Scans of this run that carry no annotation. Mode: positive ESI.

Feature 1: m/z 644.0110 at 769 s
1) 103.0122 : 70
2) 125.9934 : 79
3) 229.0330 : 57
4) 245.9174 : 61
5) 248.9785 : 75
6) 278.9791 : 58
7) 290.9827 : 54
8) 298.9184 : 58
9) 371.9690 : 61
10) 372.9756 : 59
11) 415.9682 : 63
12) 480.2157 : 71
13) 510.7121 : 64
14) 518.0057 : 55
15) 519.0102 : 72
16) 525.0591 : 62
17) 536.6920 : 53
18) 537.7906 : 52
19) 540.0058 : 163
20) 562.0082 : 92
21) 565.3411 : 54
22) 582.0142 : 98
23) 596.8635 : 49
24) 602.0247 : 424
25) 603.0255 : 108
26) 604.9999 : 60
27) 622.0214 : 183
28) 644.0076 : 999

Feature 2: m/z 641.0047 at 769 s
1) 136.0644 : 41
2) 188.0080 : 31
3) 254.9271 : 30
4) 287.0529 : 30
5) 305.9225 : 28
6) 455.9766 : 29
7) 498.7731 : 32
8) 525.9016 : 31
9) 537.9940 : 31
10) 539.9967 : 95
11) 540.9758 : 37
12) 552.9160 : 32
13) 562.1617 : 31
14) 582.0016 : 32
15) 584.8378 : 35
16) 602.0236 : 999
17) 603.0236 : 251
18) 604.0375 : 68
19) 622.0175 : 67
20) 622.0561 : 48
21) 637.9834 : 33
22) 641.0079 : 52

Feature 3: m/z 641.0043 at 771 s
1) 310.0112 : 32
2) 323.2235 : 30
3) 351.9572 : 30
4) 364.7979 : 35
5) 373.9551 : 32
6) 436.0074 : 31
7) 455.9837 : 50
8) 457.0038 : 41
9) 462.7675 : 29
10) 464.1691 : 35
11) 477.9985 : 40
12) 478.9565 : 40
13) 496.7214 : 35
14) 518.0018 : 38
15) 532.7236 : 31
16) 538.0146 : 43
17) 540.0182 : 43
18) 540.9765 : 37
19) 541.9929 : 36
20) 582.0004 : 35
21) 583.0240 : 37
22) 599.9449 : 29
23) 601.9341 : 55
24) 602.0228 : 999
25) 603.0196 : 145
26) 622.0385 : 60
27) 623.0338 : 59
28) 641.0027 : 140

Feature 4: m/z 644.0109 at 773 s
1) 105.9711 : 63
2) 124.0001 : 67
3) 269.9311 : 61
4) 285.9553 : 57
5) 311.9512 : 61
6) 330.9959 : 62
7) 380.2205 : 63
8) 432.9633 : 60
9) 453.9940 : 65
10) 455.9931 : 73
11) 460.8318 : 65
12) 477.2065 : 73
13) 496.8833 : 67
14) 518.0121 : 129
15) 538.0116 : 60
16) 539.9983 : 99
17) 582.0228 : 207
18) 597.9443 : 66
19) 601.8992 : 68
20) 602.0256 : 452
21) 603.0336 : 155
22) 622.0316 : 105
23) 637.9536 : 79
24) 637.9865 : 116
25) 638.9567 : 60
26) 639.9693 : 88
27) 641.0054 : 62
28) 644.0163 : 999

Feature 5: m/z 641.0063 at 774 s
1) 274.9376 : 43
2) 300.9800 : 44
3) 391.8596 : 40
4) 456.0308 : 40
5) 518.0165 : 54
6) 540.0132 : 37
7) 583.0100 : 97
8) 602.0226 : 999
9) 603.0243 : 158
10) 603.9823 : 61
11) 605.6835 : 40
12) 620.0721 : 40
13) 641.0012 : 73

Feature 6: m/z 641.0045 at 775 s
1) 229.0376 : 26
2) 280.9410 : 27
3) 331.2169 : 29
4) 439.0070 : 30
5) 470.5110 : 30
6) 477.9842 : 29
7) 518.0095 : 37
8) 525.2999 : 27
9) 534.1349 : 27
10) 537.9831 : 40
11) 539.9835 : 33
12) 540.0157 : 46
13) 562.0135 : 31
14) 564.0164 : 26
15) 582.0121 : 70
16) 602.0244 : 999
17) 603.0180 : 106
18) 604.0278 : 28
19) 622.0360 : 44
20) 637.9715 : 53

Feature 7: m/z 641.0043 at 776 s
1) 393.9710 : 46
2) 455.9827 : 70
3) 464.3765 : 35
4) 486.7533 : 25
5) 496.2450 : 29
6) 500.0073 : 27
7) 539.9952 : 66
8) 560.9977 : 29
9) 582.0148 : 103
10) 583.0038 : 30
11) 590.9241 : 26
12) 601.9379 : 44
13) 602.0250 : 999
14) 603.0259 : 82
15) 604.0284 : 41
16) 615.0739 : 30
17) 619.9845 : 53
18) 622.0301 : 123
19) 641.0034 : 100

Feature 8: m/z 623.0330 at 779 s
1) 125.9926 : 36
2) 269.9373 : 41
3) 287.9489 : 40
4) 289.9428 : 66
5) 290.9279 : 44
6) 291.9363 : 42
7) 311.9466 : 40
8) 331.9527 : 103
9) 333.9479 : 38
10) 351.9590 : 88
11) 353.9556 : 51
12) 373.9661 : 44
13) 393.9701 : 213
14) 413.9744 : 136
15) 415.9735 : 130
16) 455.9865 : 174
17) 457.9850 : 57
18) 475.9940 : 221
19) 477.9901 : 345
20) 478.9911 : 41
21) 540.0076 : 915
22) 541.0092 : 106
23) 558.0191 : 322
24) 559.0225 : 39
25) 623.0339 : 999

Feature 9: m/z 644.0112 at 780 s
1) 186.9716 : 55
2) 204.9735 : 53
3) 242.0101 : 57
4) 250.9566 : 51
5) 270.0056 : 60
6) 274.9285 : 53
7) 290.0042 : 53
8) 309.9060 : 52
9) 361.2743 : 58
10) 393.9769 : 66
11) 461.0308 : 52
12) 517.9964 : 76
13) 519.0012 : 52
14) 521.9680 : 61
15) 536.0007 : 62
16) 539.9527 : 57
17) 540.0078 : 75
18) 562.0047 : 80
19) 563.0179 : 63
20) 581.7521 : 63
21) 582.0139 : 71
22) 602.0222 : 999
23) 603.0313 : 184
24) 603.9912 : 53
25) 604.0564 : 53
26) 637.9537 : 59
27) 644.0099 : 791

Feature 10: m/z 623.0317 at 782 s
1) 269.9354 : 42
2) 287.9477 : 40
3) 289.9426 : 66
4) 290.9270 : 40
5) 291.9375 : 36
6) 311.9463 : 35
7) 329.9576 : 40
8) 331.9531 : 114
9) 333.9494 : 41
10) 351.9583 : 92
11) 353.9562 : 37
12) 373.9638 : 38
13) 393.9702 : 246
14) 395.9670 : 43
15) 413.9766 : 142
16) 415.9711 : 140
17) 455.9864 : 206
18) 457.9829 : 61
19) 475.9927 : 230
20) 477.9896 : 413
21) 478.9880 : 49
22) 540.0056 : 999
23) 541.0079 : 124
24) 558.0168 : 344
25) 559.0204 : 36
26) 623.0318 : 905

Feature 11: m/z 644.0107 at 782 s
1) 123.9976 : 53
2) 238.9844 : 52
3) 248.8946 : 72
4) 286.0776 : 70
5) 287.9494 : 60
6) 290.9796 : 60
7) 310.9305 : 58
8) 331.9298 : 68
9) 393.9860 : 61
10) 413.9794 : 58
11) 416.9363 : 52
12) 517.9905 : 100
13) 538.0116 : 65
14) 540.0062 : 174
15) 541.9990 : 68
16) 579.7784 : 58
17) 582.0145 : 163
18) 583.0076 : 67
19) 599.9597 : 59
20) 602.0208 : 856
21) 603.0122 : 255
22) 619.9669 : 105
23) 622.0226 : 112
24) 622.9809 : 60
25) 639.9723 : 93
26) 640.9945 : 64
27) 644.0152 : 999

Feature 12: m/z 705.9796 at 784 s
1) 207.0210 : 62
2) 300.8997 : 51
3) 356.8063 : 57
4) 375.8893 : 58
5) 378.9778 : 57
6) 519.9891 : 56
7) 536.1072 : 53
8) 582.0278 : 91
9) 602.0126 : 260
10) 604.0236 : 60
11) 622.0493 : 126
12) 644.0098 : 999
13) 644.9114 : 55
14) 645.0032 : 180
15) 662.9423 : 51
16) 705.9708 : 304

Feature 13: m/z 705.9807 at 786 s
1) 215.8892 : 50
2) 419.8440 : 55
3) 454.0032 : 61
4) 457.9642 : 54
5) 561.9865 : 54
6) 582.0220 : 55
7) 582.0609 : 62
8) 602.0250 : 493
9) 603.0192 : 84
10) 619.9539 : 71
11) 622.0345 : 129
12) 644.0117 : 999
13) 645.0315 : 146
14) 657.9579 : 81
15) 673.6373 : 58
16) 685.9681 : 64
17) 705.9838 : 480

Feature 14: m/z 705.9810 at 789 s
1) 116.9213 : 47
2) 288.8854 : 45
3) 323.1261 : 41
4) 389.9774 : 45
5) 395.8600 : 40
6) 403.8924 : 49
7) 405.1326 : 52
8) 455.9624 : 42
9) 549.9007 : 51
10) 569.8775 : 49
11) 601.9077 : 50
12) 601.9686 : 89
13) 602.0251 : 211
14) 603.0134 : 52
15) 644.0091 : 999
16) 645.0223 : 124
17) 657.9842 : 44
18) 665.9581 : 42
19) 685.9746 : 73
20) 705.9850 : 421

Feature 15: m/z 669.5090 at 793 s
1) 245.9505 : 18
2) 331.9594 : 20
3) 361.0209 : 22
4) 412.9777 : 19
5) 477.9906 : 35
6) 519.9919 : 21
7) 540.0143 : 70
8) 582.0297 : 34
9) 601.9130 : 18
10) 602.0231 : 147
11) 603.0248 : 36
12) 621.6647 : 19
13) 621.8654 : 22
14) 622.0292 : 999
15) 623.0362 : 159
16) 624.0206 : 32
17) 630.9779 : 17
18) 641.5131 : 17
19) 643.0295 : 17

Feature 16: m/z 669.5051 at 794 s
1) 352.9441 : 25
2) 416.9472 : 25
3) 439.9097 : 24
4) 457.9434 : 21
5) 538.0140 : 20
6) 540.0007 : 51
7) 588.9526 : 21
8) 591.9102 : 26
9) 601.6808 : 23
10) 602.0220 : 137
11) 608.7141 : 20
12) 622.0301 : 999
13) 623.0356 : 154
14) 623.7374 : 20
15) 624.0376 : 42
16) 640.9971 : 65
17) 648.4871 : 25
18) 648.9873 : 20

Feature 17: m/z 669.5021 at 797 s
1) 469.8879 : 23
2) 500.9855 : 23
3) 540.0050 : 114
4) 601.9331 : 27
5) 602.0216 : 100
6) 622.0275 : 999
7) 623.0317 : 168
8) 624.0477 : 46
9) 649.0278 : 29
10) 657.9844 : 33

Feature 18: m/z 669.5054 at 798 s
1) 359.9931 : 23
2) 478.0123 : 23
3) 494.0056 : 27
4) 540.0067 : 59
5) 541.0092 : 22
6) 542.7368 : 24
7) 602.0261 : 117
8) 603.0231 : 21
9) 622.0275 : 999
10) 623.0405 : 128
11) 624.0325 : 81
12) 638.9127 : 24
13) 638.9949 : 24
14) 641.5161 : 40

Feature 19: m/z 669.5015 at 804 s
1) 393.9662 : 69
2) 457.9755 : 36
3) 477.0193 : 30
4) 477.9828 : 31
5) 479.9839 : 30
6) 540.0077 : 111
7) 558.0154 : 47
8) 602.0192 : 162
9) 622.0262 : 999
10) 623.0389 : 157
11) 641.0377 : 44
12) 648.9842 : 35
13) 659.9775 : 31

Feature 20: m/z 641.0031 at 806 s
1) 246.9793 : 35
2) 372.9729 : 30
3) 444.1242 : 31
4) 482.0210 : 37
5) 518.0026 : 45
6) 519.0071 : 54
7) 540.0212 : 49
8) 562.0178 : 34
9) 579.9338 : 31
10) 582.0196 : 98
11) 601.9630 : 73
12) 602.0267 : 999
13) 602.8826 : 28
14) 603.0226 : 44
15) 619.9562 : 35

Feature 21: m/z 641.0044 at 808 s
1) 209.0309 : 65
2) 279.9833 : 43
3) 320.9835 : 43
4) 331.0311 : 46
5) 380.8718 : 43
6) 455.9926 : 112
7) 458.0106 : 67
8) 536.8077 : 53
9) 539.6622 : 42
10) 582.0162 : 56
11) 602.0208 : 999
12) 603.0267 : 198
13) 637.9828 : 46
14) 641.0081 : 140

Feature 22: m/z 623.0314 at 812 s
1) 269.9350 : 39
2) 287.9483 : 44
3) 289.9424 : 61
4) 290.9259 : 40
5) 291.9371 : 39
6) 329.9556 : 38
7) 331.9536 : 113
8) 333.9500 : 36
9) 351.9592 : 90
10) 353.9562 : 44
11) 373.9644 : 46
12) 393.9698 : 253
13) 395.9653 : 47
14) 413.9759 : 143
15) 415.9722 : 129
16) 455.9865 : 196
17) 457.9836 : 56
18) 475.9936 : 214
19) 477.9885 : 401
20) 478.9880 : 54
21) 540.0059 : 999
22) 541.0086 : 129
23) 558.0166 : 335
24) 559.0176 : 46
25) 623.0324 : 903

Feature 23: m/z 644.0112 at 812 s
1) 144.9849 : 52
2) 161.9475 : 80
3) 180.0015 : 54
4) 191.9550 : 61
5) 212.9209 : 53
6) 269.9393 : 51
7) 273.0511 : 68
8) 294.0237 : 76
9) 373.9597 : 55
10) 393.9622 : 73
11) 435.9761 : 94
12) 457.9818 : 68
13) 518.0023 : 88
14) 519.9936 : 71
15) 540.0186 : 99
16) 562.0221 : 97
17) 582.0292 : 72
18) 601.9671 : 59
19) 602.0206 : 970
20) 603.0212 : 135
21) 603.9918 : 54
22) 620.0010 : 57
23) 637.9747 : 119
24) 639.9028 : 57
25) 639.9707 : 100
26) 640.9632 : 52
27) 644.0145 : 999

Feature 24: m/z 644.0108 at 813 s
1) 168.9734 : 45
2) 194.9737 : 50
3) 269.9329 : 39
4) 300.9745 : 66
5) 313.1611 : 44
6) 356.8899 : 53
7) 393.9583 : 48
8) 479.9885 : 43
9) 501.9767 : 55
10) 518.0060 : 74
11) 521.9918 : 40
12) 538.0118 : 43
13) 540.0210 : 112
14) 581.9680 : 48
15) 582.0294 : 151
16) 599.9562 : 54
17) 601.0255 : 46
18) 602.0176 : 623
19) 603.0177 : 93
20) 617.9780 : 55
21) 644.0142 : 999

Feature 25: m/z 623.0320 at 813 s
1) 125.9936 : 36
2) 289.9417 : 59
3) 291.9374 : 37
4) 331.9530 : 101
5) 351.9602 : 89
6) 353.9539 : 41
7) 373.9641 : 37
8) 393.9699 : 202
9) 395.9652 : 46
10) 413.9756 : 145
11) 415.9709 : 124
12) 455.9870 : 183
13) 457.9827 : 54
14) 475.9942 : 218
15) 477.9879 : 363
16) 478.9847 : 41
17) 540.0062 : 947
18) 541.0076 : 116
19) 558.0160 : 348
20) 559.0196 : 36
21) 623.0322 : 999

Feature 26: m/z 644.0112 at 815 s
1) 152.9469 : 41
2) 171.9518 : 53
3) 227.9339 : 46
4) 247.9304 : 45
5) 264.9876 : 46
6) 316.9483 : 64
7) 343.1871 : 61
8) 351.9578 : 50
9) 363.8568 : 42
10) 372.9704 : 42
11) 455.9849 : 50
12) 479.9858 : 48
13) 497.9970 : 93
14) 499.2985 : 49
15) 530.7946 : 42
16) 538.0037 : 53
17) 540.0129 : 44
18) 553.7363 : 47
19) 562.0040 : 54
20) 582.0207 : 70
21) 602.0237 : 374
22) 603.0171 : 145
23) 603.9648 : 43
24) 637.9568 : 79
25) 639.9644 : 60
26) 640.9917 : 61
27) 644.0132 : 999

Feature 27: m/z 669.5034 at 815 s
1) 280.9502 : 26
2) 360.4459 : 30
3) 373.9548 : 27
4) 393.9656 : 42
5) 394.9975 : 26
6) 455.9818 : 46
7) 477.9904 : 93
8) 480.0219 : 25
9) 540.0062 : 170
10) 558.0056 : 49
11) 582.0119 : 38
12) 602.0190 : 128
13) 603.0099 : 32
14) 622.0264 : 999
15) 622.2382 : 25
16) 623.0318 : 66
17) 624.0198 : 56

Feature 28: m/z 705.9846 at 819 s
1) 170.9939 : 40
2) 211.9201 : 58
3) 421.0432 : 57
4) 447.0234 : 37
5) 451.8504 : 44
6) 535.9656 : 37
7) 538.0084 : 52
8) 544.0282 : 43
9) 602.0204 : 354
10) 603.0500 : 79
11) 622.0384 : 105
12) 644.0109 : 999
13) 645.0137 : 150
14) 654.9072 : 46
15) 659.9814 : 49
16) 683.9619 : 41
17) 685.9877 : 45
18) 705.9879 : 353

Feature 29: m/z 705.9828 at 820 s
1) 279.0049 : 52
2) 374.0246 : 57
3) 453.2244 : 52
4) 456.1536 : 66
5) 582.0096 : 50
6) 602.0193 : 475
7) 603.0205 : 152
8) 613.8020 : 52
9) 622.0217 : 130
10) 637.9862 : 55
11) 643.9248 : 79
12) 644.0117 : 999
13) 645.0156 : 238
14) 657.0895 : 57
15) 677.9805 : 48
16) 685.9769 : 176
17) 704.0625 : 56
18) 705.9794 : 472

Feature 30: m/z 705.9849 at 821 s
1) 120.9847 : 48
2) 204.9747 : 61
3) 216.9028 : 48
4) 248.9320 : 61
5) 288.0072 : 71
6) 341.2195 : 49
7) 352.9679 : 59
8) 359.8597 : 50
9) 372.8676 : 48
10) 387.0028 : 67
11) 414.9479 : 53
12) 460.2041 : 53
13) 519.9991 : 56
14) 540.0087 : 94
15) 582.0052 : 94
16) 602.0223 : 230
17) 602.9551 : 53
18) 603.0472 : 92
19) 614.7342 : 50
20) 622.0445 : 140
21) 644.0110 : 999
22) 644.9208 : 63
23) 645.0114 : 122
24) 665.9734 : 68
25) 677.9927 : 89
26) 685.9799 : 136
27) 686.9664 : 55
28) 705.9827 : 512

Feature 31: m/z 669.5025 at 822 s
1) 99.9974 : 68
2) 248.9727 : 48
3) 268.9689 : 47
4) 301.0587 : 48
5) 353.9592 : 86
6) 413.9803 : 91
7) 455.9707 : 96
8) 475.9821 : 68
9) 495.9937 : 53
10) 500.9751 : 51
11) 519.9906 : 53
12) 540.0035 : 371
13) 557.9894 : 53
14) 561.9945 : 57
15) 582.0076 : 53
16) 589.1368 : 50
17) 602.0225 : 102
18) 603.0258 : 100
19) 621.8129 : 69
20) 621.9406 : 56
21) 622.0306 : 999
22) 623.0397 : 264

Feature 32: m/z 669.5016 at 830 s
1) 185.0266 : 46
2) 216.9218 : 39
3) 361.0117 : 55
4) 371.9678 : 41
5) 393.9832 : 61
6) 447.7911 : 43
7) 457.9801 : 38
8) 476.3532 : 49
9) 477.9902 : 61
10) 517.9851 : 37
11) 540.0082 : 154
12) 550.0035 : 37
13) 558.0068 : 46
14) 584.0410 : 34
15) 602.0170 : 87
16) 604.0369 : 38
17) 622.0300 : 999
18) 623.0237 : 111
19) 623.1088 : 41
20) 640.9623 : 34

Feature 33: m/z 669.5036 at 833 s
1) 243.9398 : 29
2) 415.9786 : 24
3) 455.9828 : 29
4) 540.0051 : 40
5) 581.9967 : 30
6) 602.0159 : 133
7) 622.0287 : 999
8) 623.0284 : 228
9) 641.0133 : 24
10) 642.1957 : 30
11) 649.4774 : 28
12) 657.9727 : 24

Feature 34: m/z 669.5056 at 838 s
1) 268.0938 : 34
2) 310.9746 : 32
3) 310.9973 : 47
4) 341.2278 : 42
5) 347.9669 : 48
6) 391.9820 : 33
7) 411.9842 : 56
8) 415.9672 : 32
9) 456.0064 : 37
10) 477.8678 : 34
11) 519.9934 : 39
12) 540.0014 : 72
13) 559.0263 : 33
14) 602.0255 : 200
15) 603.0215 : 34
16) 622.0256 : 999
17) 622.9758 : 42
18) 623.0296 : 87
19) 623.0530 : 107
20) 657.9717 : 53

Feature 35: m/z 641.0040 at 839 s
1) 280.9688 : 81
2) 296.0562 : 54
3) 326.9252 : 44
4) 371.9597 : 45
5) 395.0119 : 49
6) 486.8632 : 49
7) 506.7834 : 45
8) 519.0309 : 57
9) 540.0221 : 99
10) 552.4434 : 47
11) 582.0183 : 91
12) 600.3578 : 54
13) 601.8944 : 57
14) 601.9401 : 63
15) 602.0218 : 999
16) 602.9116 : 59
17) 603.0256 : 164
18) 617.9758 : 47
19) 622.0362 : 66
20) 641.0054 : 132

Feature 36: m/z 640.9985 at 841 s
1) 194.0007 : 70
2) 230.0181 : 48
3) 383.1619 : 57
4) 406.0400 : 62
5) 406.7247 : 67
6) 517.9896 : 62
7) 538.8008 : 60
8) 539.9989 : 109
9) 551.9528 : 47
10) 571.0410 : 58
11) 581.9995 : 115
12) 586.9339 : 48
13) 601.8675 : 60
14) 601.9356 : 65
15) 602.0188 : 999
16) 603.0083 : 159
17) 632.0015 : 80
18) 637.9829 : 68
19) 641.0023 : 191

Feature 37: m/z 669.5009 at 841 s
1) 291.9340 : 32
2) 329.9592 : 32
3) 329.9926 : 57
4) 331.9467 : 35
5) 351.2006 : 31
6) 393.9628 : 70
7) 413.9943 : 38
8) 444.9395 : 34
9) 453.9941 : 39
10) 476.0058 : 62
11) 477.9885 : 45
12) 519.9875 : 45
13) 520.0300 : 44
14) 540.0048 : 117
15) 582.0152 : 46
16) 602.0204 : 165
17) 604.0016 : 33
18) 621.9244 : 32
19) 622.0210 : 999
20) 623.0419 : 125
21) 624.0119 : 36
22) 638.9788 : 34
23) 639.4650 : 42
24) 648.9753 : 39

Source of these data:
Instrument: maXis
Run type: blank
Title: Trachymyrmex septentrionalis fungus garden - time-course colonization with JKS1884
